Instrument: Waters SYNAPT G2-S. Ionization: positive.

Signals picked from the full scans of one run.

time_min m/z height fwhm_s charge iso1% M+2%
11.58 373.121 9.7e2 36 1 23 -
11.58 102.128 4.5e2 44 - - -
11.58 188.118 4.3e2 125 - - -
11.58 469.329 4.1e2 21 - - -
11.58 121.040 3.8e2 107 - - -
11.58 493.224 2.9e2 39 - - -
11.63 485.300 6.6e2 24 - - -
11.63 614.809 5.6e2 100 - - -
11.63 389.092 4.6e2 28 - - -
11.63 285.204 4.5e2 139 - - -
11.63 549.193 3.1e2 115 - - -
11.63 441.107 2.7e2 31 - - -
11.63 338.284 2.6e2 43 - - -
11.63 681.273 2.6e2 28 - - -
11.63 714.745 2.5e2 39 - - -
11.63 329.193 2.1e2 33 - - -
11.63 104.959 1.5e2 43 - - -
11.71 166.134 4.1e2 59 - - -
11.71 192.150 3.0e2 52 - - -
11.71 768.760 2.6e2 36 - - -
11.71 122.072 2.5e2 39 - - -
11.71 177.140 2.3e2 56 - - -
11.71 426.823 2.2e2 24 - - -
11.71 356.193 1.9e2 28 - - -
11.77 110.072 7.5e2 31 - - -
11.77 227.126 4.1e2 152 - - -
11.77 803.656 4.0e2 28 1 74 -
11.77 366.239 3.6e2 36 - - -
11.77 239.151 2.6e2 24 - - -
11.77 504.845 2.5e2 56 - - -
11.77 181.117 2.4e2 64 - - -
11.77 214.113 2.2e2 20 - - -
11.77 553.223 2.0e2 41 - - -
11.85 465.172 5.7e2 201 - - -
11.85 846.701 5.0e2 20 - - -
11.85 742.748 2.8e2 36 - - -
11.85 546.815 2.5e2 28 - - -
11.85 305.102 2.4e2 24 - - -
11.85 829.726 1.7e2 39 - - -
11.91 759.219 7.0e2 36 1 44 -
11.91 452.831 5.1e2 120 - - -
11.91 139.087 4.9e2 135 - - -
11.91 400.219 2.9e2 92 - - -
11.91 362.150 2.8e2 20 - - -
11.91 824.714 2.6e2 63 - - -
11.91 631.273 2.3e2 20 - - -
11.91 197.129 2.2e2 28 - - -
11.91 395.240 2.0e2 44 - - -
11.91 437.162 1.6e2 43 - - -
11.96 779.148 1.1e3 20 1 65 60
11.96 758.218 6.4e2 23 - - -
11.96 277.104 2.8e2 84 - - -
11.96 329.158 2.2e2 28 - - -
11.96 258.138 2.1e2 36 - - -
11.96 251.047 1.9e2 44 - - -
11.96 686.198 1.7e2 23 - - -
12.04 537.354 2.8e3 23 - - -
12.04 231.122 5.8e2 51 - - -
12.04 126.088 2.8e2 24 - - -
12.04 498.901 2.7e2 41 - - -
12.04 177.103 2.6e2 36 - - -
12.04 180.102 2.3e2 59 - - -
12.04 126.104 2.3e2 28 - - -
12.04 189.139 2.0e2 59 - - -
12.04 112.077 1.4e2 31 - - -
12.10 719.521 3.6e2 28 - - -
12.10 166.084 3.5e2 49 - - -
12.10 153.139 2.5e2 28 - - -
12.10 217.146 2.5e2 48 - - -
12.10 152.107 2.3e2 16 - - -
12.18 138.103 1.2e3 227 - - -
12.18 175.133 4.5e2 95 - - -
12.18 818.765 4.4e2 28 - - -
12.18 274.097 4.3e2 44 - - -
12.18 194.128 4.2e2 35 - - -
12.18 174.082 3.9e2 108 - - -
12.18 333.152 3.7e2 79 - - -
12.18 691.492 3.7e2 20 - - -
12.18 808.741 3.0e2 75 - - -
12.18 435.168 2.9e2 72 - - -
12.18 417.115 2.8e2 56 - - -
12.18 756.730 2.5e2 39 - - -
12.18 349.126 2.1e2 52 - - -
12.23 376.219 4.2e2 56 - - -
12.23 167.118 4.2e2 184 - - -
12.23 789.636 4.1e2 116 - - -
12.23 156.081 2.8e2 43 - - -
12.23 313.234 2.8e2 59 - - -
12.23 259.081 2.2e2 23 - - -
12.23 463.871 1.9e2 33 - - -
12.31 598.840 7.6e2 41 - - -
12.31 203.129 4.5e2 75 - - -
12.31 247.168 2.7e2 59 - - -
12.31 120.082 2.4e2 72 - - -
12.31 145.987 2.1e2 39 - - -
12.31 164.082 2.1e2 59 - - -
12.31 168.138 2.0e2 52 - - -
12.31 784.732 2.0e2 60 - - -
12.31 847.700 1.8e2 72 - - -
12.31 294.941 1.6e2 28 - - -
12.37 152.119 8.7e2 148 - - -
12.37 582.866 5.2e2 23 - - -
12.37 818.672 4.4e2 92 - - -
12.37 672.772 3.4e2 36 - - -
12.37 505.168 2.9e2 59 - - -
12.37 159.093 2.7e2 67 - - -
12.37 155.155 2.7e2 87 - - -
12.37 736.812 2.5e2 56 - - -
12.37 209.141 1.9e2 67 - - -
12.43 125.108 2.0e3 239 - - -
12.43 315.179 7.0e2 51 - - -
12.43 136.113 6.7e2 87 - - -
12.43 130.066 6.1e2 91 - - -
12.43 610.180 5.0e2 52 - - -
12.43 357.146 5.0e2 20 - - -
12.51 218.108 6.2e2 176 - - -
12.51 192.114 4.9e2 87 - - -
12.51 834.745 4.8e2 148 - - -
12.51 337.235 2.8e2 33 - - -
12.51 121.077 2.5e2 36 - - -
12.51 209.126 2.4e2 63 - - -
12.51 207.124 2.2e2 48 - - -
12.51 207.097 2.1e2 36 - - -
12.51 414.211 2.0e2 36 - - -
12.56 733.534 3.7e2 36 - - -
12.56 138.092 3.3e2 112 - - -
12.56 533.219 2.8e2 36 - - -
12.56 245.115 2.5e2 92 - - -
12.56 656.797 2.5e2 59 - - -
12.56 747.552 2.3e2 31 - - -
12.56 232.172 1.9e2 72 - - -
12.64 331.211 5.5e2 33 - - -
12.64 245.137 5.1e2 80 - - -
12.64 280.097 4.3e2 75 - - -
12.64 133.077 4.2e2 108 - - -
12.64 157.084 4.0e2 95 - - -
12.64 165.139 3.5e2 44 - - -
12.64 391.158 2.9e2 49 - - -
12.64 437.203 2.6e2 56 - - -
12.64 155.119 2.6e2 71 - - -
12.64 173.108 2.5e2 44 - - -
12.64 180.067 2.3e2 28 - - -
12.64 609.258 2.2e2 36 - - -
12.64 218.130 2.1e2 64 - - -
12.64 178.160 1.9e2 28 - - -
12.70 123.092 1.7e3 239 - - -
12.70 233.078 1.0e3 167 - - -
12.70 666.826 7.0e2 20 - - -
12.70 271.151 6.8e2 59 - - -
12.70 178.134 3.7e2 40 - - -
12.70 705.131 3.3e2 39 - - -
12.70 399.177 3.1e2 24 - - -
12.70 415.153 3.0e2 20 - - -
12.70 302.079 3.0e2 60 - - -
12.70 118.066 2.8e2 148 - - -
12.70 172.153 2.6e2 67 - - -
12.70 156.043 2.3e2 15 - - -
12.70 401.145 1.8e2 33 - - -
12.78 377.120 1.2e3 192 1 18 -
12.78 483.178 7.9e2 24 - - -
12.78 354.285 7.1e2 92 - - -
12.78 135.092 6.3e2 48 - - -
12.78 467.201 5.9e2 15 - - -
12.78 139.124 5.7e2 61 - - -
12.78 499.153 5.6e2 20 - - -
12.78 163.125 3.8e2 48 - - -
12.78 402.360 2.7e2 23 - - -
12.78 834.754 1.9e2 16 - - -
12.83 233.080 6.4e2 40 - - -
12.83 175.123 3.4e2 48 - - -
12.83 467.212 2.5e2 20 - - -
12.83 283.225 2.5e2 36 - - -
12.89 376.215 4.1e2 28 - - -
12.89 181.114 3.6e2 28 - - -
12.89 126.111 2.3e2 103 - - -
12.89 792.765 1.7e2 20 - - -
12.97 338.284 3.6e2 44 - - -
12.97 166.135 3.5e2 24 - - -
12.97 550.626 3.5e2 123 - - -
12.97 417.117 3.3e2 36 - - -
12.97 441.293 2.8e2 28 - - -
12.97 291.156 2.5e2 33 - - -
12.97 126.066 2.1e2 59 - - -
13.03 111.092 1.0e3 212 - - -
13.03 780.148 8.7e2 21 1 58 -
13.03 758.220 4.9e2 16 - - -
13.03 220.110 3.5e2 41 - - -
13.03 127.087 3.4e2 156 - - -
13.03 461.141 3.2e2 139 - - -
13.11 109.077 9.2e2 247 - - -
13.11 168.114 6.2e2 56 - - -
13.11 787.582 4.6e2 31 - - -
13.11 179.129 4.3e2 68 - - -
13.11 334.097 2.6e2 44 - - -
13.11 166.952 2.4e2 36 - - -
13.16 107.061 9.8e2 20 - - -
13.16 290.074 9.3e2 196 - - -
13.16 114.092 8.4e2 20 - - -
13.16 421.146 7.8e2 104 - - -
13.16 207.124 5.6e2 20 - - -
13.16 191.129 4.8e2 31 - - -
13.16 762.571 3.5e2 16 - - -
13.24 375.214 2.4e3 236 - - -
13.24 146.981 2.2e3 25 - - -
13.24 273.167 2.1e3 252 - - -
13.24 122.097 1.5e3 168 - - -
13.24 494.808 1.4e3 15 - - -
13.24 403.110 1.4e3 15 - - -
13.24 162.103 1.1e3 99 - - -
13.24 110.072 1.1e3 52 - - -
13.24 139.915 1.1e3 28 - - -
13.24 698.766 9.7e2 15 - - -
13.24 150.103 8.8e2 248 - - -
13.24 259.915 6.9e2 20 - - -
13.24 249.048 6.6e2 20 - - -
13.24 151.098 6.4e2 23 - - -
13.24 395.889 5.0e2 15 - - -
13.24 341.266 5.0e2 20 - - -
13.24 216.128 5.0e2 99 - - -
13.24 291.864 4.1e2 36 - - -
13.24 377.211 3.7e2 168 - - -
13.24 688.741 3.6e2 31 - - -
13.24 804.659 3.5e2 23 - - -
13.24 373.219 3.2e2 56 - - -
13.24 599.850 3.1e2 28 - - -
13.30 148.087 2.9e3 28 - - -
13.30 128.144 2.7e3 20 - - -
13.30 410.847 2.6e3 15 - - -
13.30 371.162 2.4e3 12 - - -
13.30 387.136 2.0e3 15 - - -
13.30 232.896 2.0e3 24 - - -
13.30 189.114 1.4e3 32 - - -
13.30 276.871 1.2e3 12 - - -
13.30 464.860 1.1e3 12 - - -
13.30 396.872 1.0e3 20 - - -
13.30 463.872 9.6e2 12 - - -
13.30 836.741 9.3e2 15 - - -
13.30 426.824 9.2e2 12 - - -
13.30 562.794 8.5e2 15 - - -
13.30 610.185 8.4e2 15 - - -
13.30 412.845 8.1e2 15 - - -
13.30 468.805 7.8e2 12 - - -
13.30 606.779 7.5e2 15 - - -
13.30 178.122 7.4e2 28 - - -
13.30 315.176 7.3e2 20 - - -
13.30 123.941 6.0e2 15 - - -
13.30 266.842 5.9e2 20 - - -
13.30 292.073 5.2e2 20 - - -
13.30 165.103 4.7e2 63 - - -
13.30 480.831 4.7e2 28 - - -
13.30 840.695 4.2e2 23 - - -
13.30 272.152 4.1e2 51 - - -
13.36 231.124 1.9e3 12 - - -
13.36 149.083 1.3e3 17 - - -
13.36 216.922 1.1e3 24 - - -
13.36 120.082 4.7e2 37 - - -
13.50 241.883 2.5e3 12 - - -
13.50 213.889 1.6e3 12 - - -
13.50 197.916 1.4e3 12 - - -
13.50 133.064 1.3e3 20 - - -
13.50 225.911 1.1e3 12 - - -
13.50 258.864 1.0e3 20 - - -
13.50 244.917 6.6e2 12 - - -
13.50 110.977 6.3e2 16 - - -
13.50 177.958 3.2e2 67 - - -
13.58 131.930 1.4e3 16 - - -
13.58 115.979 7.4e2 23 - - -
13.58 290.858 4.7e2 24 - - -
13.58 331.845 4.1e2 20 - - -
13.58 230.869 3.4e2 23 - - -
13.58 154.991 3.0e2 24 - - -
13.64 111.969 1.5e3 36 - - -
13.64 100.933 7.1e2 44 - - -
13.64 160.964 6.2e2 39 - - -
13.64 137.947 3.1e2 23 - - -
13.64 233.914 2.5e2 52 - - -
13.72 247.892 1.5e3 47 - - -
13.72 279.864 1.3e3 44 1 18 -
13.72 392.814 9.4e2 28 - - -
13.72 201.956 8.7e2 52 - - -
13.72 279.091 8.6e2 48 - - -
13.72 357.842 8.4e2 36 - - -
13.72 258.886 7.4e2 47 - - -
13.72 149.955 6.7e2 28 - - -
13.72 146.952 3.7e2 28 - - -
13.72 187.404 3.6e2 16 - - -
13.72 234.944 3.2e2 39 - - -
13.72 210.941 3.1e2 63 - - -
13.72 408.785 3.1e2 28 - - -
13.72 361.822 2.4e2 39 - - -
13.72 453.779 2.2e2 44 - - -
13.77 114.972 2.8e3 47 - - -
13.77 172.977 2.2e3 39 - - -
13.77 275.888 1.6e3 28 - - -
13.77 201.887 1.5e3 41 - - -
13.77 307.860 1.5e3 51 1 16 -
13.77 196.912 1.4e3 55 - - -
13.77 145.930 1.3e3 36 - - -
13.77 193.917 1.1e3 63 - - -
13.77 219.898 8.7e2 28 - - -
13.77 136.462 8.1e2 16 - - -
13.77 197.909 8.0e2 47 - - -
13.77 217.860 7.9e2 36 - - -
13.77 186.956 7.8e2 36 - - -
13.77 172.862 7.3e2 32 - - -
13.77 322.892 6.2e2 32 - - -
13.77 173.869 5.0e2 20 - - -
13.77 260.861 4.3e2 24 - - -
13.77 115.940 3.9e2 23 - - -
13.77 174.878 3.6e2 20 - - -
13.77 178.909 3.6e2 24 - - -
13.77 297.875 2.9e2 28 - - -
13.77 233.877 2.7e2 51 - - -
13.77 252.827 2.3e2 20 - - -
13.77 244.897 2.3e2 20 - - -
13.77 202.427 2.3e2 32 - - -
13.83 117.935 3.2e3 55 - - -
13.83 159.957 3.1e3 63 - - -
13.83 208.944 3.1e3 51 - - -
13.83 262.857 3.0e3 28 - - -
13.83 101.940 1.3e3 47 - - -
13.83 124.956 1.3e3 43 - - -
13.83 135.993 1.2e3 44 - - -
13.83 192.921 1.0e3 28 - - -
13.83 411.756 1.0e3 23 - - -
13.83 222.959 8.9e2 36 - - -
13.83 218.867 8.0e2 47 - - -
13.83 396.791 5.8e2 51 - - -
13.83 453.787 5.4e2 20 - - -
13.83 196.410 4.9e2 28 - - -
13.83 124.977 3.8e2 32 - - -
13.83 321.888 3.7e2 60 - - -
13.83 263.866 3.6e2 15 - - -
13.83 116.927 3.6e2 24 - - -
13.83 248.358 3.3e2 20 - - -
13.83 173.930 3.1e2 55 - - -
13.83 408.855 3.0e2 39 - - -
13.83 156.966 2.7e2 39 - - -
13.83 426.787 2.3e2 24 - - -
13.83 114.936 2.3e2 36 - - -
13.83 336.860 2.2e2 32 - - -
13.83 220.924 2.1e2 20 - - -
13.83 107.951 1.6e2 44 - - -
13.91 131.951 2.1e3 39 - - -
13.91 303.883 1.3e3 31 - - -
13.91 234.863 1.1e3 28 - - -
13.91 276.884 9.8e2 44 - - -
13.91 246.862 9.6e2 41 - - -
13.91 197.902 5.9e2 16 - - -
13.91 133.912 5.1e2 47 - - -
13.91 348.886 4.7e2 28 - - -
13.91 171.151 4.5e2 16 - - -
13.91 259.890 4.0e2 20 - - -
13.91 293.855 3.9e2 23 - - -
13.91 246.897 3.8e2 55 - - -
13.91 128.951 3.4e2 31 - - -
13.91 221.912 3.2e2 24 - - -
13.91 183.958 3.1e2 43 - - -
13.91 489.735 2.8e2 24 - - -
13.91 110.961 2.5e2 43 - - -
13.91 180.424 2.5e2 31 - - -
13.91 238.931 2.2e2 39 - - -
13.91 226.395 1.7e2 20 - - -
13.91 181.412 1.4e2 31 - - -
13.96 194.928 7.4e2 32 - - -
13.96 149.907 7.0e2 52 - - -
13.96 322.888 6.5e2 28 - - -
13.96 238.936 4.4e2 63 - - -
13.96 224.908 3.8e2 39 - - -
13.96 140.970 3.5e2 36 - - -
13.96 201.865 3.3e2 47 - - -
13.96 295.837 3.1e2 55 - - -
13.96 445.809 2.9e2 55 - - -
13.96 402.809 2.6e2 28 - - -
13.96 207.110 2.3e2 32 - - -
13.96 309.860 2.2e2 24 - - -
13.96 386.834 2.2e2 24 - - -
14.04 188.939 5.6e2 36 - - -
14.04 173.983 4.9e2 36 - - -
14.04 114.067 4.5e2 39 - - -
14.04 255.943 3.9e2 31 - - -
14.04 263.858 3.5e2 32 - - -
14.04 160.957 2.3e2 39 - - -
14.04 185.931 1.9e2 44 - - -
14.04 308.855 1.5e2 20 - - -
14.10 131.962 5.1e2 36 - - -
14.10 216.932 3.0e2 34 - - -
14.10 207.933 2.8e2 39 - - -
14.10 239.933 2.2e2 32 - - -
14.10 261.904 1.7e2 36 - - -
14.10 257.886 1.5e2 36 - - -
14.10 130.943 1.4e2 20 - - -
14.18 367.827 5.8e2 59 - - -
14.18 185.927 3.4e2 44 - - -
14.18 110.977 1.5e2 20 - - -
14.23 195.930 3.2e2 31 - - -
14.23 282.224 2.8e2 31 - - -
14.23 445.803 2.7e2 31 - - -
14.23 357.835 2.6e2 31 - - -
14.23 369.828 2.0e2 23 - - -
